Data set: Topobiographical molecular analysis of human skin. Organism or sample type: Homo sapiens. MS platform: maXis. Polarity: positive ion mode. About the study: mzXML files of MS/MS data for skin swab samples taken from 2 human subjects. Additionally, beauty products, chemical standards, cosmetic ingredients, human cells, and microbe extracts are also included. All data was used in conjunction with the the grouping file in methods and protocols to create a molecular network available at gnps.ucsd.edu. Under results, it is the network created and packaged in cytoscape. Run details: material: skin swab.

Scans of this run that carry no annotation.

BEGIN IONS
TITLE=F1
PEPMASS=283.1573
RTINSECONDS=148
117.090 999
281.133 834
149.133 495
247.244 495
121.099 486
97.101 458
111.081 422
181.157 339
266.140 339
229.211 330
END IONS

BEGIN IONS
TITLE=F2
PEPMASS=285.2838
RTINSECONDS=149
283.150 999
187.169 708
167.142 642
103.075 602
149.134 351
135.117 324
177.160 298
117.091 285
139.112 285
191.176 285
END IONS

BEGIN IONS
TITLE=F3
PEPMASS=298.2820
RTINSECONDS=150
257.249 999
275.256 344
239.235 227
258.252 179
276.259 110
135.116 96
245.107 86
95.086 83
109.913 83
97.097 79
END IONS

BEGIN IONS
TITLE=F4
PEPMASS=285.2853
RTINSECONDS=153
283.152 999
149.131 489
117.093 440
201.182 398
107.088 328
153.123 321
173.152 314
187.167 273
101.059 265
121.100 265
END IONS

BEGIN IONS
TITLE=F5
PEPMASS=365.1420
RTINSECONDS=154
137.064 999
171.077 561
250.071 561
235.083 536
242.155 536
155.109 512
343.886 512
291.207 488
133.012 463
163.078 463
END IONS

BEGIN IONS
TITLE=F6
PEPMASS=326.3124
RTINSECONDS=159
285.278 999
286.282 216
303.286 198
267.266 124
304.291 114
247.239 84
111.119 62
248.135 62
95.085 59
97.102 59
END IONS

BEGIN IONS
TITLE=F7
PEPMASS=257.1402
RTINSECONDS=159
123.120 999
103.074 877
173.148 754
153.126 693
219.212 632
237.226 632
102.093 591
187.163 591
109.102 551
145.120 530
END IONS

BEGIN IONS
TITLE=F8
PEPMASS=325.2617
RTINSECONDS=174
285.277 999
267.266 444
163.132 264
268.271 243
286.281 235
303.290 159
123.116 103
249.258 92
304.297 90
164.139 85
END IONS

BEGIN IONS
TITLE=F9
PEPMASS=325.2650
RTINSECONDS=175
285.278 999
163.132 293
303.289 232
286.281 211
267.267 183
268.270 120
323.178 75
209.115 66
181.155 65
97.062 63
END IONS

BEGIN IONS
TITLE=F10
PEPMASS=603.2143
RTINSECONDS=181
415.165 999
307.150 789
179.071 684
249.000 631
601.550 631
363.185 605
366.123 605
523.727 605
112.076 579
219.060 579
END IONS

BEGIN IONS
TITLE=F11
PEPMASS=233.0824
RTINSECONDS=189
231.088 999
124.963 673
178.016 543
141.931 500
175.073 434
178.080 434
134.942 413
147.012 413
END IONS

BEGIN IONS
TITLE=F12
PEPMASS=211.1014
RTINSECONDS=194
149.059 999
105.034 285
106.039 272
150.064 97
197.016 67
177.126 64
145.101 61
149.092 61
167.111 61
196.116 58
END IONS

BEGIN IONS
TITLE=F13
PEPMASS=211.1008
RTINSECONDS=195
149.060 999
105.034 627
150.062 227
106.036 103
153.085 73
112.085 55
192.105 44
190.996 42
123.043 41
127.067 39
END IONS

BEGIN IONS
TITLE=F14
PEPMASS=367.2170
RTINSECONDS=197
365.134 999
251.122 258
365.192 206
309.171 137
127.074 76
194.130 76
349.194 76
153.028 70
183.065 67
189.094 67
END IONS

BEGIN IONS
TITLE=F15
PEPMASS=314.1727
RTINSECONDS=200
149.059 999
306.148 227
209.043 219
211.076 219
295.063 219
127.114 195
280.135 195
235.104 187
237.096 187
187.065 179
END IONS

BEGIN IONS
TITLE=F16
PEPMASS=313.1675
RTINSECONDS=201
149.060 999
105.031 544
271.269 415
279.136 386
311.298 376
161.103 287
299.179 267
225.107 247
153.095 228
150.067 218
END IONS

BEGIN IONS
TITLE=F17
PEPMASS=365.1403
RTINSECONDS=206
363.212 999
123.096 961
121.101 884
180.070 846
300.946 846
313.179 807
331.215 807
363.174 807
252.185 769
158.988 731
END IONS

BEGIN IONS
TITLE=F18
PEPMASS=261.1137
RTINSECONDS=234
150.099 999
200.103 925
259.150 888
94.042 851
179.974 851
109.029 814
122.073 740
106.084 703
225.146 555
END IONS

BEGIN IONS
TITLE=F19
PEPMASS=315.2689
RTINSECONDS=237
212.201 999
149.059 179
213.201 165
105.035 124
290.285 93
313.152 86
166.162 76
281.173 76
196.991 69
150.057 65
END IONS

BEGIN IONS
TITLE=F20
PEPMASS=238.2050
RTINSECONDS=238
163.075 999
105.033 448
164.076 107
117.099 57
139.096 57
137.059 51
125.094 49
147.118 47
218.190 47
123.083 45
END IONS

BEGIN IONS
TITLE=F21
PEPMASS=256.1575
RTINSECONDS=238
163.075 999
105.034 267
164.081 112
111.079 84
117.090 84
178.173 84
95.084 74
159.031 74
221.157 74
97.066 71
END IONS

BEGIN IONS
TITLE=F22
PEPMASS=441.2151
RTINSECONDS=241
423.251 999
211.089 892
139.047 821
197.086 821
225.119 821
227.134 749
381.184 749
97.099 714
265.115 714
379.993 714
END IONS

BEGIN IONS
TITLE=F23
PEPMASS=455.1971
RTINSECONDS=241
453.211 999
286.285 252
213.037 189
261.106 175
285.275 147
303.202 147
330.814 147
147.055 140
207.142 140
211.138 140
END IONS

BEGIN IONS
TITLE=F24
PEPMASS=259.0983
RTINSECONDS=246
259.096 999
257.248 980
187.167 449
103.075 348
131.106 321
143.054 302
241.939 238
188.180 220
149.090 202
95.086 192
END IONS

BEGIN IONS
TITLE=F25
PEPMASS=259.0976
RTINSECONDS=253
259.094 999
257.247 397
257.071 82
178.999 79
115.076 76
123.116 76
97.103 73
103.076 70
106.043 70
176.959 70
END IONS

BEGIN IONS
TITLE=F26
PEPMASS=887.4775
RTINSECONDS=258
455.223 999
456.226 264
457.240 158
453.213 121
638.737 99
273.118 95
371.150 84
728.917 81
813.181 81
368.199 77
END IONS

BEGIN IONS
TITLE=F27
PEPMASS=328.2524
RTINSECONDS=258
285.278 999
328.249 601
269.172 390
267.267 190
286.284 168
270.179 160
303.289 153
185.149 150
211.982 128
293.202 128
END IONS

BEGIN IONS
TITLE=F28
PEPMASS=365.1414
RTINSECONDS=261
363.201 999
199.078 888
349.245 888
223.128 851
169.086 814
277.145 814
363.173 814
162.109 777
281.094 740
319.158 740
END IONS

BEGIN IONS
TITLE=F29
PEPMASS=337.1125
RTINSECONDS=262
335.182 999
300.853 530
161.101 469
229.137 469
96.091 449
167.093 428
291.105 428
328.128 428
171.033 408
267.138 388
END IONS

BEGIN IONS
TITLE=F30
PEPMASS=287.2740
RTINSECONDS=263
226.215 999
285.276 455
270.241 202
103.073 159
163.154 159
153.131 148
143.066 101
143.109 97
227.217 97
233.193 97
END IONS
